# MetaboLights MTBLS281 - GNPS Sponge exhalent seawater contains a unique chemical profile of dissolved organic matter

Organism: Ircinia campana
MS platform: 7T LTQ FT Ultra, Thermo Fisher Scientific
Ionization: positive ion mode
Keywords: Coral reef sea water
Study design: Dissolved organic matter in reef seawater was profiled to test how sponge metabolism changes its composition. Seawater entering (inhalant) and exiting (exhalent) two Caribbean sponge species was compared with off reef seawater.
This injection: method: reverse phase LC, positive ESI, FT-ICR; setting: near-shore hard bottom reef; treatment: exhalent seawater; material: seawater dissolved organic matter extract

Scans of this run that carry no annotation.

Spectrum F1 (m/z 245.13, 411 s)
228.144 [110]
227.004 [807]
217.183 [115]
203.058 [105]
201.181 [191]
199.072 [420]
185.112 [69]
184.070 [96]
158.046 [999]
144.984 [207]

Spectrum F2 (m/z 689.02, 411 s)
679.250 [80]
672.099 [124]
671.102 [999]
670.146 [711]
652.226 [191]
645.199 [134]
644.409 [116]
642.208 [109]
585.973 [86]
541.340 [100]

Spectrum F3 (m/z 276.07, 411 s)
267.291 [94]
259.182 [163]
258.096 [999]
257.105 [241]
248.190 [149]
240.068 [121]
232.075 [188]
231.076 [88]
230.083 [287]
216.206 [171]

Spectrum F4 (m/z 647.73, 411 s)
638.325 [130]
630.334 [799]
629.409 [999]
628.744 [337]
612.122 [378]
611.489 [162]
610.838 [168]
603.155 [235]
593.133 [169]
586.090 [149]

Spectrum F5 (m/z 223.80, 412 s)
206.047 [932]
205.005 [999]
149.944 [701]
149.025 [430]
147.946 [470]
130.907 [209]
129.936 [231]
116.973 [157]
115.950 [297]
87.977 [226]

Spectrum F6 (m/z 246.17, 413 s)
229.036 [183]
228.087 [684]
218.045 [159]
204.134 [70]
202.135 [142]
200.995 [621]
200.053 [245]
187.027 [999]
186.057 [70]
84.873 [633]

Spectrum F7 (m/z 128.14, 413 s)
111.007 [999]
109.966 [180]
100.993 [237]
99.939 [193]
87.010 [62]
85.983 [125]
85.009 [39]
82.931 [503]
72.004 [88]
58.912 [53]

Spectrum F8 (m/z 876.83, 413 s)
858.319 [999]
857.708 [287]
850.025 [182]
835.677 [210]
832.256 [248]
814.453 [204]
782.901 [230]
778.063 [139]
600.166 [100]
493.126 [165]

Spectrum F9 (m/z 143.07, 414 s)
125.961 [61]
124.914 [999]
115.000 [96]
110.926 [205]
101.891 [218]
100.935 [53]
100.042 [51]
96.890 [229]
85.942 [63]
83.106 [79]

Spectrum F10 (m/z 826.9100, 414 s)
809.176 [905]
808.207 [999]
805.310 [141]
804.087 [191]
791.025 [231]
790.247 [152]
783.211 [262]
782.043 [352]
766.365 [141]
742.342 [134]

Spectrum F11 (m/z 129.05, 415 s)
111.889 [139]
110.943 [999]
101.967 [40]
100.890 [150]
96.935 [413]
86.949 [352]
86.014 [35]
83.945 [57]
82.993 [434]
66.938 [55]

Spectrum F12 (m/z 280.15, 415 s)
263.036 [101]
262.073 [999]
252.118 [50]
244.128 [86]
236.149 [105]
234.109 [123]
221.087 [67]
220.098 [76]
218.251 [50]
215.045 [418]
